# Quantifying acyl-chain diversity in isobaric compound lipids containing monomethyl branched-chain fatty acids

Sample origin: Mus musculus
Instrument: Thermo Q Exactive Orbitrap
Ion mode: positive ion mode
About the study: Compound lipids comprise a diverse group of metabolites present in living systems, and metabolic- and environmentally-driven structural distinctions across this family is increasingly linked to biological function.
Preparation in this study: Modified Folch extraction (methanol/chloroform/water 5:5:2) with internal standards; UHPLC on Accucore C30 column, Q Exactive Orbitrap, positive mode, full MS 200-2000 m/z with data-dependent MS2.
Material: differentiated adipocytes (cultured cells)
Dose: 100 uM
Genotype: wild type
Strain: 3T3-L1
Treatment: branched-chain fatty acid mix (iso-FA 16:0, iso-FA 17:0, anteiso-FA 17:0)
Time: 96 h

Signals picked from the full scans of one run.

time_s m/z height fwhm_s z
1585 547.4719 5.0e5 9 -
1586 1716.5231 3.4e6 7 1
1586 885.7294 3.1e6 8 1
1586 1711.5696 1.7e6 4 1
1586 768.7427 1.2e6 7 1
1586 495.4765 8.3e5 9 -
1586 216.1988 7.7e5 8 -
1586 216.4496 4.1e5 7 -
1587 846.7530 3.5e6 7 1
1587 806.7221 2.8e6 3 1
1587 818.7229 2.7e6 3 1
1587 896.8060 2.5e6 8 1
1587 792.7056 2.0e6 8 -
1587 860.7683 1.6e6 6 1
1587 875.7866 1.4e6 3 -
1587 780.7428 6.9e5 9 1
1588 316.2113 3.3e5 14 -
1588 452.3211 3.1e5 14 -
1589 1690.5080 2.9e6 5 1
1589 910.8210 2.2e6 9 1
1589 1686.5553 1.2e6 6 1
1589 869.8202 8.6e5 20 -
1589 782.7208 6.0e5 9 -
1589 915.7770 3.3e5 5 -
1590 1664.4925 2.6e6 6 1
1590 1659.5335 9.6e5 7 1
1590 1679.5073 7.1e5 7 1
1590 921.7884 6.5e5 10 -
1590 209.9458 3.3e5 8 -
1591 859.7147 2.3e6 8 1
1591 209.6950 5.7e5 8 -
1592 838.8522 2.9e6 8 1
1592 889.7605 5.2e5 7 -
1593 860.8057 2.8e6 8 1
1593 911.7450 6.2e5 8 1
1593 890.7248 5.9e5 3 -
1593 589.5549 5.9e5 11 1
1593 611.5388 3.4e5 6 -
1595 369.3509 3.9e5 6 -
1596 821.7781 1.9e6 7 -
1596 942.8467 1.3e6 10 1
1596 955.8497 5.1e5 9 -
1596 714.6182 3.0e5 6 -
1597 950.9015 3.0e6 8 -
1597 561.5235 3.0e6 9 1
1597 899.7452 1.2e6 8 1
1597 1744.5483 6.2e5 6 1
1598 563.5034 2.5e6 24 1
1598 817.7633 1.6e6 8 1
1598 1730.5388 1.4e6 6 1
1598 782.7587 1.3e6 7 1
1598 864.8698 1.2e6 6 -
1598 862.8223 5.5e5 9 1
1598 565.5425 3.2e5 7 -
1598 1061.9513 3.0e5 15 -
1599 1726.5876 3.8e5 6 -
1599 924.8365 1.1e6 8 1
1599 1699.5665 4.2e5 16 1
1600 1704.5232 1.1e6 13 1
1600 847.7937 6.7e5 11 -
1600 883.8375 4.6e5 13 -
1601 937.8970 3.2e6 9 1
1602 874.7827 3.4e6 3 1
1602 860.7680 3.1e6 3 1
1602 903.8192 2.8e6 9 -
1602 832.7392 2.8e6 3 1
1602 780.7070 1.8e6 3 1
1602 537.4884 1.8e6 9 1
1602 760.5846 1.6e6 5 -
1602 782.7213 1.5e6 5 -
1602 732.5526 1.5e6 4 -
1602 873.7303 1.3e6 9 1
1602 663.4530 1.2e6 3 1
1602 1693.5270 1.2e6 6 1
1602 766.6918 1.1e6 5 -
1602 888.7993 1.0e6 3 -
1602 853.7187 9.5e5 9 -
1602 746.5670 9.3e5 3 -
1602 778.6921 8.9e5 4 -
1602 872.8062 6.3e5 9 1
1602 853.8723 6.1e5 7 -
1602 758.5678 5.8e5 7 -
1602 827.7102 5.7e5 7 -
1602 547.4714 5.6e5 7 -
1602 765.5765 4.9e5 8 -
1602 589.5186 4.0e5 15 -
1602 853.7340 3.9e5 9 -
1602 1687.5605 3.5e5 5 -
1603 910.8692 3.0e6 8 -
1603 882.8346 2.2e6 44 -
1603 839.7050 8.7e5 8 -
1603 860.7193 8.2e5 9 1
1603 853.8892 8.2e5 7 -
1603 838.8923 6.0e5 8 -
1603 1673.5532 5.6e5 3 1
1604 838.8684 1.5e6 8 -
1604 1678.5081 1.4e6 8 1
1604 838.8519 1.3e6 7 1
1604 1664.4918 9.0e5 5 1
1604 838.6785 4.7e5 5 -
1604 565.5436 3.6e5 9 -
1604 836.8023 1.7e6 15 1
1604 846.7904 1.3e6 13 -
1604 1634.4793 3.6e5 6 1
1605 898.8211 3.4e6 8 1
1605 791.7481 3.2e6 8 1
1605 892.8691 7.5e5 6 1
1606 813.7301 2.2e6 8 1
1606 851.8254 6.3e5 5 -
1607 820.7753 2.7e6 9 -
1607 1074.9634 7.6e5 20 1
1607 811.7891 7.4e5 9 -
1607 903.7763 5.4e5 7 -
1607 959.8814 3.1e5 16 -
1608 899.7460 1.4e6 8 1
1608 935.8061 8.6e5 11 1
1609 765.7323 1.3e6 7 1
1609 523.4723 1.2e6 8 1
1609 878.7270 1.0e6 7 -
1609 878.8882 5.4e5 6 -
1609 1100.9793 3.7e5 24 1
1609 878.7016 3.3e5 4 -
1609 878.9311 3.0e5 4 -
1610 787.7146 8.5e5 8 1
1610 858.7925 3.1e5 5 1
1611 956.8635 9.7e5 29 1
1612 794.7595 1.4e6 6 1
1612 1000.9251 3.6e5 11 1
1613 871.7717 2.1e6 8 1
1613 928.8321 1.2e6 8 1
1613 577.5541 1.2e6 10 1
1613 951.9151 8.0e5 9 1
1613 958.8748 5.4e5 15 -
1613 853.8897 4.4e5 5 -
1614 873.7303 1.2e6 9 1
1614 1692.5231 6.3e5 6 1
1614 1707.5433 4.0e5 7 1
1615 937.8978 2.8e6 9 1
1615 989.9300 1.3e6 9 1
1615 886.8215 1.1e6 18 1
1615 874.8227 9.2e5 12 1
1615 1048.9484 3.2e5 22 -
1616 858.7591 3.5e6 9 1
1616 933.8645 2.0e6 10 -
1616 974.9108 2.0e6 10 1
1616 960.8948 1.9e6 8 1
1616 946.8777 1.4e6 16 1
1616 925.7628 8.4e5 9 1
1616 905.7424 3.6e5 6 -
1617 810.7526 3.3e6 3 -
1617 912.8365 1.3e6 11 1
1617 1770.5708 3.6e5 9 -
1618 988.9259 1.7e6 10 -
1618 828.7504 8.1e5 6 -
1618 589.5548 5.1e5 7 1
1619 575.5393 8.9e5 8 1
1620 878.7450 7.6e5 9 -
1620 1771.5736 5.3e5 9 1
1620 941.7288 3.9e5 7 -
1621 605.5500 3.2e6 9 1
1621 1744.5558 1.3e6 6 1
1621 831.7784 6.0e5 9 1
1622 899.7459 2.4e6 8 1
1622 779.7477 7.7e5 8 1
1622 801.7314 5.8e5 7 -
1622 369.3511 4.8e5 10 -
1622 951.7582 3.3e5 9 1
1622 854.7687 3.3e5 5 -
1622 876.8374 3.1e5 15 -
1623 874.7841 3.5e6 3 1
1623 890.8158 3.0e6 3 1
1623 832.7390 2.8e6 3 1
1623 860.7688 2.7e6 3 1
1623 780.7073 2.0e6 3 1
1623 760.5844 1.9e6 4 -
1623 732.5533 1.7e6 5 1
1623 663.4535 1.7e6 3 1
1623 746.5678 1.6e6 4 -
1623 766.6916 1.4e6 3 1
1623 782.7225 1.3e6 4 1
1623 603.5342 1.1e6 15 1
1623 778.6916 1.1e6 5 -
1623 902.8153 1.1e6 5 -
1623 790.6921 1.0e6 6 -
1623 550.4917 9.4e5 3 -
1623 888.7966 9.4e5 6 1
1623 804.7079 8.7e5 6 -
1623 768.7070 8.1e5 4 -
1623 910.8226 7.8e5 7 1
1623 654.5666 5.8e5 3 -
1623 825.6941 5.6e5 9 -
1623 844.7373 5.4e5 6 -
1623 841.7239 4.2e5 6 -
1623 751.5620 3.9e5 5 -
1624 860.8060 2.0e6 11 1
1625 808.7750 1.3e6 8 -
1625 1719.5437 8.8e5 8 1
1626 853.8722 6.7e5 5 -
1627 873.7302 1.9e6 7 1
1627 805.7635 1.7e6 9 1
1627 827.7453 1.6e6 10 1
1627 1692.5229 1.3e6 6 1
1627 896.8515 1.3e6 17 1
1627 1706.5382 4.2e5 7 1
1627 915.7143 3.6e5 4 1
1627 925.7443 3.2e5 8 1
1627 853.9128 3.2e5 5 -
1629 807.7694 3.1e5 11 -
1630 565.5538 8.0e5 8 -
1630 1732.5549 5.4e5 6 1
1631 839.7458 4.4e5 8 1
1631 893.9272 4.0e5 5 -
1632 976.9259 2.1e6 7 1
1632 592.5375 6.5e5 17 -
1633 779.7482 2.1e6 7 1
1633 913.7617 1.1e6 9 1
1633 825.8074 5.6e5 8 1
1633 1088.9785 5.1e5 25 1
1633 880.8691 4.6e5 6 1
1634 944.8633 3.2e6 11 1
1634 876.7996 2.6e6 4 1
1634 801.7301 1.7e6 8 1
1634 537.4901 1.5e6 8 1
1634 811.7936 1.0e6 8 1
1634 891.8189 9.2e5 8 -
1634 1062.9628 4.2e5 16 -
1634 855.7415 3.8e5 3 -
1634 793.7637 3.0e5 8 -
1635 874.8221 7.5e5 19 -
1635 240.2682 6.5e5 16 1
1636 938.8531 4.0e5 11 -
1636 808.7751 2.8e6 8 1
1636 900.8367 7.9e5 9 1
1636 813.7299 3.1e5 9 1
1637 923.8065 7.8e5 23 1
1638 950.9097 2.6e6 9 1
1638 888.8379 1.4e6 10 1
1638 593.5496 1.2e6 13 1
1638 1720.5552 3.1e5 5 1
1639 887.7462 1.1e6 7 1
1639 906.8848 3.9e5 9 1
1642 848.8067 2.1e6 8 1
1642 591.5344 1.2e6 18 -
1642 913.8418 5.9e5 8 -
1642 589.5550 2.0e6 10 1
1643 890.8550 7.6e5 9 1
1643 904.8698 3.6e5 8 1
1643 853.7615 3.1e5 7 1
1644 867.7789 1.7e6 9 1
1644 845.7953 9.1e5 8 1
1644 932.9013 4.3e5 8 1
1645 793.7639 1.2e6 7 1
1645 881.8722 3.2e5 5 1
1646 815.7460 1.6e6 7 1
1647 894.8820 4.7e5 6 1
1648 822.7907 1.5e6 8 1
1649 965.9293 3.6e5 7 1
1650 819.7798 2.9e6 8 1
1650 864.8334 2.0e6 17 1
1650 906.8854 1.4e6 8 1
1650 885.7876 1.2e6 8 1
1650 920.9001 1.2e6 9 1
1650 1102.9948 6.0e5 19 1
1650 984.8938 3.3e5 25 1
1651 871.7723 2.4e6 8 -
1651 951.9139 1.0e6 9 -
1651 878.8523 9.7e5 11 1
1651 892.8690 8.2e5 7 1
1651 857.7356 6.1e5 10 1
1651 930.8472 6.0e5 6 -
1651 591.5706 5.4e5 12 1
1651 873.7780 5.3e5 8 -
1651 887.7456 5.0e5 8 1
1652 794.7228 3.6e6 3 1
1652 846.7541 3.3e6 3 1
1652 876.7996 3.0e6 3 1
1652 806.7229 2.8e6 3 1
1652 818.7231 2.8e6 3 1
1652 810.7525 2.7e6 3 1
1652 874.7843 2.0e6 3 1
1652 796.7373 2.0e6 3 1
1652 792.7074 1.8e6 3 1
1652 832.7390 1.7e6 3 1
1652 890.8132 1.3e6 3 1
1652 860.7711 1.3e6 3 1
1652 549.4881 9.7e5 4 1
1652 780.7070 9.1e5 3 1
1652 902.8149 6.8e5 3 1
1652 905.8343 6.8e5 3 -
1652 732.5528 6.1e5 3 1
1652 760.5845 6.1e5 3 1
1652 888.7984 6.1e5 3 1
1652 782.7221 5.6e5 3 1
1652 766.6904 5.6e5 3 -
1652 827.7083 4.2e5 9 1
1652 804.7076 4.0e5 4 -
1652 746.5673 4.0e5 3 -
1652 790.6915 3.8e5 3 1
1652 547.4714 3.4e5 6 -
1652 768.7054 3.3e5 4 -
1652 855.7394 3.3e5 4 1
1652 778.6918 3.3e5 3 1
1652 764.6748 3.3e5 4 1
1653 535.5082 7.3e5 10 1
1653 926.8533 4.5e5 9 1
1655 1076.9790 5.9e5 15 1
1655 876.8377 1.6e6 10 1
1655 964.8369 3.7e5 11 1
1656 884.8209 1.7e6 8 1
1657 613.5706 5.5e5 9 1
1658 824.8061 2.6e6 7 1
1658 880.8691 2.0e6 6 1
1658 565.5524 1.5e6 16 1
1658 839.8238 1.2e6 8 1
1658 369.3511 8.5e5 8 1
1658 831.7200 6.4e5 9 1
1658 963.8348 5.2e5 10 -
1659 551.5038 3.3e6 8 1
1659 793.7640 3.3e6 7 1
1659 894.8845 1.4e6 7 1
1659 866.8533 1.2e6 7 1
1659 960.8879 1.2e6 13 1
1659 509.4926 4.5e5 7 1
1659 807.7799 4.4e5 8 1
1660 852.8331 1.7e6 16 1
1660 914.8531 5.4e5 23 1
1660 1002.9424 4.2e5 14 1
1660 988.9262 3.9e5 12 1
1660 859.8105 3.5e5 13 1
1661 577.5549 2.6e6 11 1
1661 937.8194 1.1e6 10 1
1662 1016.9575 3.5e5 23 1
1662 833.7951 8.0e5 9 1
1663 855.7768 1.9e6 9 1
1663 885.7873 8.3e5 8 1
1663 934.9158 3.5e5 7 1
1669 911.8034 1.9e6 10 1
1669 927.7780 4.8e5 9 1
1669 605.5499 3.3e5 19 1
1669 807.7798 1.2e6 7 1
1669 976.9263 1.0e6 11 1
1669 990.9418 8.0e5 11 1
1669 962.9100 7.2e5 12 1
1669 908.8997 5.7e5 7 1
1670 829.7615 2.0e6 8 1
1670 579.5703 3.1e5 11 1
1671 794.7228 3.0e6 5 1
1671 846.7545 2.9e6 4 1
1671 876.8001 2.8e6 5 1
1671 818.7234 2.4e6 4 1
1671 810.7534 2.4e6 5 1
1671 878.8138 2.3e6 4 1
1671 806.7233 2.2e6 5 1
1671 796.7375 1.8e6 5 1
1671 874.7855 1.6e6 4 1
1671 792.7074 1.6e6 5 1
1671 890.8153 1.3e6 5 1
1671 832.7387 1.2e6 4 1
1671 892.8306 1.2e6 5 -
1671 663.4534 1.1e6 5 -
1671 860.7698 1.0e6 5 1
1671 948.8888 9.7e5 22 1
1671 780.7074 8.5e5 4 1
1671 782.7228 5.3e5 5 1
1671 902.8154 5.0e5 5 1
1671 732.5522 4.8e5 7 -
1671 766.6912 4.3e5 5 1
1671 760.5841 4.2e5 5 -
1671 825.6963 4.0e5 7 -
1671 845.7366 3.7e5 8 -
1671 853.7264 3.6e5 5 1
1671 778.6915 3.6e5 6 -
1671 768.7062 3.5e5 4 1
1671 855.7386 3.5e5 5 1
1671 790.6912 3.5e5 4 -
1671 804.7074 3.3e5 7 -
1671 746.5677 3.1e5 9 -
1671 872.7666 3.0e5 6 1
1672 904.8302 7.8e5 5 1
1672 888.7995 4.6e5 5 1
1675 1090.9946 3.4e5 24 1
1676 579.5349 6.8e5 11 1
1676 901.7622 3.8e5 8 1
1676 549.5233 3.6e5 10 1
1676 885.7879 1.7e6 8 1
1676 950.9102 1.3e6 8 1
1676 964.9260 1.1e6 9 1
1676 936.8933 7.9e5 8 1
1676 886.8368 7.1e5 8 1
1676 607.5654 3.3e5 9 1
1677 934.9171 3.0e5 9 1
1678 862.8230 5.2e5 9 1
1678 902.8543 4.1e5 9 1
1679 972.8946 1.1e6 11 1
1682 838.8220 1.7e6 8 1
1682 843.7771 5.2e5 8 1
1682 908.9006 4.9e5 8 1
1682 925.8191 4.5e5 23 1
1683 523.5079 5.9e5 9 1
1683 806.7953 5.0e5 7 -
